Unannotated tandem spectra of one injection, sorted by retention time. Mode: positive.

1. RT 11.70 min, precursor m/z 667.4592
over 15%:
667.4545
up to 15%:
665.5288, 651.7769, 621.4293, 525.8535, 496.8532, 496.3394, 467.3130, 447.2975, 389.2596

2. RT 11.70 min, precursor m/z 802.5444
over 15%:
802.5464, 744.4692, 743.4684, 639.5018, 620.4802, 619.4761, 597.4916, 146.9834
up to 15%:
800.4838, 799.4842, 745.4749, 661.4352, 640.4965, 621.4830, 619.3963, 603.5523, 599.5057, 598.5032, 525.3344, 465.2394, 463.2296, 337.2763

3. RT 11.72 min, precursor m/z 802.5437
over 15%:
802.5431, 744.4727, 743.4688, 620.4789, 619.4764, 597.4955, 146.9833
up to 15%:
800.4933, 799.4834, 745.4717, 639.5005, 621.4840, 598.4958, 502.3380, 463.2251, 263.2373, 164.9940, 121.1023, 95.0859, 86.0979

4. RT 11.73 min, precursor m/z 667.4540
over 15%:
667.4569
up to 15%:
665.5412, 662.2131, 652.1131, 651.7744, 651.4359, 621.4127, 539.3566, 525.8671, 525.3577, 505.3456, 496.3380, 447.2941, 438.2943, 409.2668, 389.2508, 365.2316, 311.3031, 157.1217

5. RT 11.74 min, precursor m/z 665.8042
over 15%:
663.5172, 663.4640, 652.1019, 651.7795, 651.4444, 649.4230, 621.4247, 591.3737, 563.3719, 539.3604, 481.3105, 467.3129, 452.2896, 447.3014, 417.2514, 409.2718, 342.2259, 175.1333, 87.0453

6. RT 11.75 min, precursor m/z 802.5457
over 15%:
802.5458, 744.4733, 743.4713, 620.4802, 619.4776, 597.4944, 146.9833
up to 15%:
800.4840, 799.4829, 745.4735, 661.4339, 621.4826, 599.5001, 598.4990, 465.2424, 463.2242, 164.9951, 109.1038, 86.0962

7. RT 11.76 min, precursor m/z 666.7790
over 15%:
666.7792
up to 15%:
664.4716, 651.7755, 591.3787, 563.3918, 525.3578, 505.3391, 496.3361, 467.3121, 447.3007, 311.3009, 229.1490

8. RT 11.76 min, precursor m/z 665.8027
over 15%:
652.1073, 651.7780, 651.4447, 621.4166, 591.3687, 563.3860, 510.3300, 495.2797, 475.2891, 467.3320, 447.2982, 438.2986, 409.7694, 409.2772, 311.3041, 255.1582, 87.0454

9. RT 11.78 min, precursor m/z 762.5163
over 15%:
762.5132, 720.4729, 719.4706, 622.4982, 621.4922, 600.5110, 599.5090, 164.0107, 120.9667, 101.0720
up to 15%:
759.4899, 721.4805, 639.5037, 623.5030, 601.5177, 440.2269, 439.2250, 263.2448, 184.0772, 182.0178, 102.0746

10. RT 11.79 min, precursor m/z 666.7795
over 15%:
666.7789, 664.4615, 663.4606, 608.4008, 607.3997, 552.3388, 551.3320, 496.2771, 495.2728, 439.2029
up to 15%:
651.4449, 609.4130, 601.4905, 553.3498, 497.2780, 380.2576, 371.2541, 331.2142, 247.8293

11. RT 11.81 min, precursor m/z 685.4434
over 15%:
685.4432

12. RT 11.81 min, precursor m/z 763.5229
over 15%:
719.4699, 621.4921, 599.5057, 164.0097, 101.0723
up to 15%:
763.5167, 720.4773, 623.4955, 622.4962, 600.5162, 439.2234, 120.9674, 102.0741

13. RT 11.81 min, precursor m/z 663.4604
over 15%:
663.4623, 608.4034, 607.3980, 552.3367, 551.3347, 496.2763, 495.2726, 439.2104
up to 15%:
609.4109, 553.3359, 497.2773, 495.1978, 440.2111, 383.1461

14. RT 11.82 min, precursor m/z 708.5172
over 15%:
664.4632, 663.4605, 608.4002, 607.4017, 552.3384, 551.3362, 495.2721
up to 15%:
708.5136, 705.4722, 665.4760, 609.4055, 553.3394, 497.2757, 496.2762, 439.2080

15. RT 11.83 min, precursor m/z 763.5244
over 15%:
621.4916, 164.0106, 101.0723
up to 15%:
763.5141, 720.4755, 719.4683, 622.4963, 600.5114, 599.5126, 439.2274, 120.9673, 102.0751

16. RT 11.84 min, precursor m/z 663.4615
over 15%:
663.4604, 608.4010, 607.3972, 552.3389, 551.3361, 496.2758, 495.2723, 439.2080
up to 15%:
609.4015, 553.3398, 497.2788, 440.2078, 383.1438

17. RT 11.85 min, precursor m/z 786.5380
over 15%:
784.4922, 184.0745, 125.0838, 124.0889
up to 15%:
783.5422, 663.4613, 608.3951, 607.3975, 552.3400, 551.3315, 505.2500, 504.2537, 439.2297, 325.2155, 195.0052, 186.0828, 185.9909, 185.0803, 167.9825, 127.0875, 126.1048, 123.0926

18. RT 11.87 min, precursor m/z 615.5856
over 15%:
615.5876
up to 15%:
615.4598

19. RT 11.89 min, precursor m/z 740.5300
over 15%:
600.5135, 599.5102
up to 15%:
737.4974, 601.5122, 596.4794, 337.2763, 263.2419, 121.1002

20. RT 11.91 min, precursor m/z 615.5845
over 15%:
615.5859
up to 15%:
234.0845, 233.0773

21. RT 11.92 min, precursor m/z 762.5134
over 15%:
762.5126, 720.4778, 719.4692, 622.4969, 621.4924, 600.5097, 599.5085, 164.0095, 120.9669
up to 15%:
759.4808, 721.4843, 640.5023, 639.4943, 623.5072, 601.5137, 593.4622, 457.2426, 439.2275, 263.2434, 146.0020, 101.0737

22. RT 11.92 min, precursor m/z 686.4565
over 15%:
686.4578
up to 15%:
671.8026, 671.4492, 671.1400, 670.7925, 616.4454, 615.4343, 533.3294, 481.8149, 452.2881, 423.2729, 417.2538, 379.2385, 262.2565, 233.0728

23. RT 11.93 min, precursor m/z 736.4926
over 15%:
736.4902, 600.5165, 599.5100
up to 15%:
694.4432, 693.4507, 691.4892, 597.4908, 596.4792, 595.4798, 574.4951, 573.4929, 306.2847, 263.2416, 164.0112, 124.9364, 123.1175, 120.9669, 67.0554

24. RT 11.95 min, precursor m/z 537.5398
over 15%:
299.3083, 283.2842, 282.2824
up to 15%:
537.5433, 535.3363, 300.3128, 281.2993

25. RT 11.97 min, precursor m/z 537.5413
over 15%:
299.3098, 283.2864, 282.2822
up to 15%:
537.5434, 300.3110, 281.3000

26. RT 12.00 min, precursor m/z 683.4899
over 15%:
616.5046, 615.5020, 280.2674
up to 15%:
681.3945, 679.4803, 671.1227, 667.6099, 666.6085, 649.6055, 648.5993, 617.5029, 615.4239, 568.3801, 452.2911, 447.2999, 438.7975, 409.2741, 380.2571, 338.2671, 298.2805, 268.2697, 263.2407, 262.2546, 245.2294, 90.9790

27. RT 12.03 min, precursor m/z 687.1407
over 15%:
687.1409, 685.4449, 616.5049, 615.5020
up to 15%:
685.6245, 684.6105, 670.7910, 666.6193, 618.5129, 617.5140, 496.8413, 496.3266, 467.3124, 409.2700, 380.2503, 157.1044

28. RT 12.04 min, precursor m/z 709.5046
over 15%:
642.5214, 641.5170
up to 15%:
706.4819, 706.1459, 705.8048, 687.1365, 686.8103, 643.5265

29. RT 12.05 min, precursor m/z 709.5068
over 15%:
642.5225, 641.5200
up to 15%:
705.8083, 687.1418, 643.5251, 90.9773

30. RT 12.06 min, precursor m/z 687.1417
over 15%:
687.1428
up to 15%:
685.4450, 684.4345, 615.4974, 447.3036, 438.2989, 233.1793, 186.1272

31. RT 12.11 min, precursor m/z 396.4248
over 15%:
396.4238
up to 15%:
378.4142, 84.0832, 70.0665

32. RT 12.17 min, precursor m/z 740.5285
over 15%:
600.5119, 599.5084
up to 15%:
601.5171, 599.4379, 337.2741, 306.2814, 263.2404, 121.1036, 95.0880

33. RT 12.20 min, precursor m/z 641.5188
over 15%:
641.5172
up to 15%:
639.4175, 359.2613

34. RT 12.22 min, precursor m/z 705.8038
over 15%:
705.8086, 641.5183
up to 15%:
690.8028, 690.4667, 651.4494, 649.4194, 642.5209, 538.3495, 475.2947

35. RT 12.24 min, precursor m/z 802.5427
over 15%:
802.5410, 744.4696, 743.4698, 620.4811, 619.4763, 597.4871, 146.9829
up to 15%:
800.4966, 799.4894, 745.4748, 621.4869, 598.4954, 523.3129, 465.2421, 164.9955, 147.9881, 86.0978

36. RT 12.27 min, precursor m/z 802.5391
over 15%:
802.5444, 799.4892, 744.4708, 743.4679, 620.4811, 619.4750, 597.4905, 146.9832, 86.0972
up to 15%:
800.4963, 745.4641, 621.4866, 598.4996, 597.4404, 465.2346, 463.2341, 164.9950

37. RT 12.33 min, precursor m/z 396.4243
over 15%:
396.4237
up to 15%:
379.4189, 379.3150, 378.4127, 97.1019, 84.0829, 83.0870, 69.0742

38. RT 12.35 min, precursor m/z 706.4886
over 15%:
706.4880
up to 15%:
496.3355, 467.3181, 447.3013, 380.2528, 351.2250, 186.1277

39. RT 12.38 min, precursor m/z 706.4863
over 15%:
706.4890
up to 15%:
690.4634

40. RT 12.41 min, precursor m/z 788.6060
over 15%:
721.6211, 720.6180
up to 15%:
786.5260, 786.0182, 785.5157, 722.6255, 419.2607, 418.2561

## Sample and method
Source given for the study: food metagenome
Instrument: maXis
Preparation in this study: Global FoodOmics ethanol extraction; C18 reversed-phase UHPLC; Bruker maXis Impact QTOF, positive polarity data-dependent LC-MS/MS.
Study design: Untargeted LC-MS/MS foodomics survey of many different foods (plants, meats, fish, teas, nuts) extracted with ethanol. Each sample is a different food item, so the design is a catalogue of food types rather than an intervention.
Sample: material: golden flaxseed; method: C18 RP-UHPLC, positive mode, Bruker maXis Impact; extract: ethanol; food type: Flax_seeds; setting: food
Title: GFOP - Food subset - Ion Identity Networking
